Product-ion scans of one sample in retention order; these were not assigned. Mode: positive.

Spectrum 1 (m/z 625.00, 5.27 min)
strong (>30%): 149.024 207.066 229.047 319.238 331.209 421.110
medium (5-30%): 121.029 130.029 137.071 148.039 171.006 237.160 265.107 479.153

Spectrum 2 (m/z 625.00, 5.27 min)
strong (>30%): 149.024 207.065 229.047 319.238 331.209 421.110
medium (5-30%): 112.113 121.029 137.071 171.006 230.051 265.107 422.114 479.152

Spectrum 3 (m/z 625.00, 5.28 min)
strong (>30%): 149.024 207.066 229.048 331.209 421.110
medium (5-30%): 112.113 121.029 171.006 208.069 230.051 265.108 319.238 422.114 479.153

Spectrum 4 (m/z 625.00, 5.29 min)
strong (>30%): 149.024 207.066 229.048 331.209 421.110
medium (5-30%): 112.112 121.029 171.005 230.051 265.107 332.213 337.248 422.114 479.153

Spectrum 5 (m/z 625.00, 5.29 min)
strong (>30%): 149.024 207.065 229.048 331.209 421.110
medium (5-30%): 112.112 121.028 171.005 230.051 265.107 332.212 337.248 422.114 479.153

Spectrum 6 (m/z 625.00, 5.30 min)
strong (>30%): 149.024 207.065 229.047 331.209 421.110 479.152
medium (5-30%): 112.112 121.028 171.005 261.233 265.107 332.213 337.248 422.114

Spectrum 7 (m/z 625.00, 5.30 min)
strong (>30%): 149.024 207.066 229.048 331.209 421.110 479.153
medium (5-30%): 112.112 121.029 171.005 261.233 265.108 324.229 332.213 422.114

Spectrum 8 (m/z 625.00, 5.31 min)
strong (>30%): 149.024 207.066 229.048 331.209 421.111 479.153
medium (5-30%): 112.113 121.029 261.233 265.108 324.229 332.213 363.142 422.113

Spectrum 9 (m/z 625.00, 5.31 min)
strong (>30%): 149.024 207.066 229.048 331.210 421.111 479.153
medium (5-30%): 112.113 261.233 265.108 324.229 329.193 332.213 363.143 472.255

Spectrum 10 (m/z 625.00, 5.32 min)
strong (>30%): 149.024 207.065 229.047 331.209 479.152
medium (5-30%): 112.112 261.233 265.107 324.228 329.193 332.212 363.142 421.110 472.256

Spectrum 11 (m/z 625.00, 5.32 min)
strong (>30%): 149.024 207.066 331.209 479.152
medium (5-30%): 112.112 229.047 265.107 324.229 329.193 332.213 347.269 363.143 421.111 472.255

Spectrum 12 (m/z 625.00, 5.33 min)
strong (>30%): 149.024 331.209 472.256 479.153
medium (5-30%): 112.112 207.066 265.108 319.238 329.193 332.213 347.270 363.144 472.758 493.261

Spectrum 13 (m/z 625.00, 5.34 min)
strong (>30%): 149.024 331.209 472.256 479.153
medium (5-30%): 112.112 133.087 207.066 265.108 329.193 332.213 347.270 363.143 472.758 493.260

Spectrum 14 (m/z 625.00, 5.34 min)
strong (>30%): 149.023 207.066 331.209 347.270 472.256 472.758 479.153
medium (5-30%): 112.112 265.108 329.192 332.212 363.144 473.259 493.260

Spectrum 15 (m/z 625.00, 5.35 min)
strong (>30%): 112.112 149.024 207.065 329.193 331.209 347.270 472.256 472.758 479.153
medium (5-30%): 133.086 265.107 332.212 363.144 493.262

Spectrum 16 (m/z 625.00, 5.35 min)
strong (>30%): 112.112 149.024 207.066 265.107 329.193 331.209 347.269 472.256 472.758 479.152 493.261
medium (5-30%): 133.087 363.143 505.261

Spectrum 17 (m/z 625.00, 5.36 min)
strong (>30%): 112.112 149.024 207.066 265.108 329.193 331.209 347.270 363.142 387.199 472.256 479.153 493.263 505.261
medium (5-30%): 472.759

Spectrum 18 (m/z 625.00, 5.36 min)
strong (>30%): 112.112 149.023 207.066 265.107 329.193 331.209 387.199 479.152 505.261
medium (5-30%): 363.143 407.290 472.255 480.156 493.261

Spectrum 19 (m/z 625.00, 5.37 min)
strong (>30%): 112.113 149.024 207.066 265.107 329.193 331.209 387.200 479.153
medium (5-30%): 120.081 407.290 480.157 493.264 505.261 537.288

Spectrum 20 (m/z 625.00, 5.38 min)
strong (>30%): 112.112 149.024 207.066 265.107 387.200 479.154
medium (5-30%): 120.081 202.079 292.098 329.192 331.209 388.202 407.290 537.287

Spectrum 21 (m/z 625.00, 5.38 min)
strong (>30%): 112.112 149.024 207.066 265.107 387.199 479.153
medium (5-30%): 91.054 202.078 247.217 292.097 329.192 331.208 388.203 537.287

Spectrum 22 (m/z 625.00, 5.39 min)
strong (>30%): 112.112 149.024 207.066 247.217 265.108 387.199 479.153
medium (5-30%): 83.061 165.139 202.078 321.167 329.190 388.202 537.288

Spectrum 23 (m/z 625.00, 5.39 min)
strong (>30%): 83.061 112.113 149.024 165.139 207.066 247.217 265.107 387.199 479.153
medium (5-30%): 202.078 246.112 248.221 327.184 537.287

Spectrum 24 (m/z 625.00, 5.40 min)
strong (>30%): 83.061 149.023 165.139 207.066 247.217 265.107 479.152
medium (5-30%): 112.112 246.113 248.220 327.184 363.143 387.198 537.288

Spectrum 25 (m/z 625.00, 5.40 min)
strong (>30%): 83.061 165.139 247.217
medium (5-30%): 112.112 149.024 207.066 246.113 248.221 265.107 363.144 387.199 479.153 494.268 537.286

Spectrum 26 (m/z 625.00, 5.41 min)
strong (>30%): 83.061 165.139 247.217
medium (5-30%): 112.113 149.024 207.066 246.113 248.221 265.108 363.143 387.198 479.152 494.268 537.287

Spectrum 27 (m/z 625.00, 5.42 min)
strong (>30%): 83.061 165.139 247.217
medium (5-30%): 112.112 149.024 207.066 246.113 248.220 265.108 363.143 479.153 494.270 494.770 537.287

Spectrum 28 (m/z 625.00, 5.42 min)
strong (>30%): 83.061 165.139 247.217
medium (5-30%): 112.112 149.024 207.066 248.221 265.107 363.143 479.152 494.269 494.771 537.287 617.184

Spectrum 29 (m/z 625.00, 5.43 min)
strong (>30%): 83.061 165.139 247.217
medium (5-30%): 112.112 149.024 166.142 207.066 248.221 265.108 363.142 479.153 494.269 494.771 617.184

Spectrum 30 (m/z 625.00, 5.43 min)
strong (>30%): 83.061 165.139 247.218
medium (5-30%): 112.112 149.023 166.142 207.066 248.220 265.108 363.143 479.152 494.269 494.772 617.184

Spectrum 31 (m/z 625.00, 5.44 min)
strong (>30%): 83.061 165.139 247.218
medium (5-30%): 112.112 149.024 166.142 207.066 248.221 265.107 363.142 479.153 494.269 494.771

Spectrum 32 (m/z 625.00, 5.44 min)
strong (>30%): 83.061 165.139 247.218
medium (5-30%): 112.112 149.024 166.142 207.066 248.220 265.107 363.143 479.152 494.269

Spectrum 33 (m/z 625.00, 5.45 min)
strong (>30%): 83.061 165.139 247.218
medium (5-30%): 112.113 149.024 166.142 207.066 248.221 265.107 363.144 479.153
weak (<5%): 494.270

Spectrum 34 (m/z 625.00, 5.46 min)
strong (>30%): 83.061 165.139 247.218
medium (5-30%): 112.112 149.024 166.142 207.066 248.220 265.107 363.142 479.152 517.241
weak (<5%): 363.265

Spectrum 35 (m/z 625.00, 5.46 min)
strong (>30%): 83.061 165.139 247.217
medium (5-30%): 112.113 149.024 159.091 166.142 207.065 248.221 265.107 363.142 363.264 479.152 517.241

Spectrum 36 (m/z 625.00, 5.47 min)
strong (>30%): 83.061 165.139 247.217 265.107 363.142 479.152
medium (5-30%): 112.112 149.024 159.092 207.066 248.221 375.235 517.240 617.183

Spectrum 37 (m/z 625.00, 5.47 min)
strong (>30%): 83.061 112.113 149.024 165.139 207.066 247.217 265.107 363.142 479.152 517.241
medium (5-30%): 159.092 229.048 375.235 617.184

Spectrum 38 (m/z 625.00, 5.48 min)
strong (>30%): 112.113 149.024 207.065 247.217 265.107 363.142 479.153
medium (5-30%): 83.061 159.091 165.139 364.146 375.236 537.287 617.184

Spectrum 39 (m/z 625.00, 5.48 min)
strong (>30%): 112.112 149.024 207.066 265.108 363.142 479.152
medium (5-30%): 229.048 247.217 375.235 376.207 377.279 537.288 549.286 617.185

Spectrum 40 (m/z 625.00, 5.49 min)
strong (>30%): 112.112 149.024 207.066 265.107 363.142 479.152
medium (5-30%): 247.218 364.145 375.236 377.280 480.155 516.280 537.287 549.288

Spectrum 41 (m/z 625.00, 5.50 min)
strong (>30%): 112.112 149.023 207.066 265.107 363.141 479.152 516.281
medium (5-30%): 229.047 364.146 375.236 480.155 516.783 537.288 549.287

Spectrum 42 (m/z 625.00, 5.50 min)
strong (>30%): 149.024 207.066 265.107 363.141 479.152 516.281
medium (5-30%): 112.112 133.087 229.047 364.146 375.235 480.155 516.783 537.288

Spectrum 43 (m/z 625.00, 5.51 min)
strong (>30%): 149.023 207.066 265.107 363.142 479.152 516.282
medium (5-30%): 112.112 229.048 247.058 364.145 375.235 480.156 516.783 537.288

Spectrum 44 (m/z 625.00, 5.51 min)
strong (>30%): 149.024 207.066 265.107 363.142 479.152 516.282 516.784
medium (5-30%): 112.112 133.087 247.058 364.145 480.155 517.285 537.289

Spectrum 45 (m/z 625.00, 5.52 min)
strong (>30%): 149.024 207.066 265.107 363.141 479.152 516.282 516.784
medium (5-30%): 112.112 133.087 247.058 364.145 431.224 480.155 517.285

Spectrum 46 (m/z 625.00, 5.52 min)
strong (>30%): 149.023 207.066 265.107 363.141 479.152 516.282
medium (5-30%): 112.112 133.087 247.058 305.100 364.145 431.224 480.155 516.784

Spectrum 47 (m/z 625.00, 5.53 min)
strong (>30%): 149.024 207.066 265.107 363.142 431.225 479.152
medium (5-30%): 112.113 247.058 305.100 364.146 480.156 516.282 516.784 581.314

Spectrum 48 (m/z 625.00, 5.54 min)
strong (>30%): 149.024 207.066 265.108 363.142 431.225 479.152
medium (5-30%): 112.112 247.058 305.100 364.146 480.156 501.135 516.282 581.313

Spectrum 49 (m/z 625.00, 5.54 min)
strong (>30%): 149.024 207.065 265.107 363.142 431.224 479.152
medium (5-30%): 112.112 247.058 279.091 305.099 364.145 432.227 480.155 581.313

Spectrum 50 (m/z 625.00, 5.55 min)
strong (>30%): 149.024 207.066 265.107 363.142 431.225 479.152
medium (5-30%): 112.112 277.141 305.100 333.254 364.146 432.228 480.156 581.313

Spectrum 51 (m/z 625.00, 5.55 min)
strong (>30%): 149.023 207.065 265.107 363.141 431.224 479.152
medium (5-30%): 112.112 229.048 276.102 277.141 305.100 333.254 480.156 581.313

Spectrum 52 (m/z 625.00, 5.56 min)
strong (>30%): 112.112 149.023 207.066 265.107 333.254 363.142 431.225 479.152
medium (5-30%): 229.047 276.102 277.141 279.091 480.155 581.313

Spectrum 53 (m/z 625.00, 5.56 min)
strong (>30%): 112.112 149.023 207.065 265.107 333.254 363.142 479.152
medium (5-30%): 229.047 276.102 277.141 305.100 431.225 480.155 581.314

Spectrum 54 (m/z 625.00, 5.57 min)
strong (>30%): 149.024 207.065 265.107 333.253 479.152
medium (5-30%): 112.112 229.047 251.175 277.142 363.142 431.224 480.156 538.292 581.313

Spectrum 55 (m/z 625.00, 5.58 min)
strong (>30%): 149.024 207.066 265.107 333.254 479.152
medium (5-30%): 112.112 151.086 251.175 277.142 363.142 398.219 431.224 480.156 538.293

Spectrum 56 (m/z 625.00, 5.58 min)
strong (>30%): 149.024 207.066 265.107 333.253 479.152 538.294
medium (5-30%): 112.112 151.086 251.175 363.142 398.219 431.224 480.155 538.795

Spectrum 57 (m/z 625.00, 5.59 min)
strong (>30%): 149.024 207.066 265.107 333.254 479.152 538.295
medium (5-30%): 112.112 151.087 251.175 363.143 398.219 431.224 480.156 538.796

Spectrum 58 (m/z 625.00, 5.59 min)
strong (>30%): 149.024 207.066 265.107 333.254 479.152 538.295
medium (5-30%): 112.112 151.087 229.048 251.175 334.256 363.143 480.155 538.797

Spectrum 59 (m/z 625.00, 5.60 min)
strong (>30%): 149.023 207.065 265.107 333.253 479.152 538.295 538.796
medium (5-30%): 112.112 151.086 229.048 251.175 363.142 480.155 539.297

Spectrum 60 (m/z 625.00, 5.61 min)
strong (>30%): 149.023 207.065 265.107 479.152 538.294
medium (5-30%): 112.112 229.047 333.254 363.142 403.100 480.155 485.177 538.797 593.313

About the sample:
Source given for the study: cover crops
Method: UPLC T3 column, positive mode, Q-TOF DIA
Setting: hydroponic
Material: root exudate
Project: CoverCrop RootExudates LCMS/MS DIA
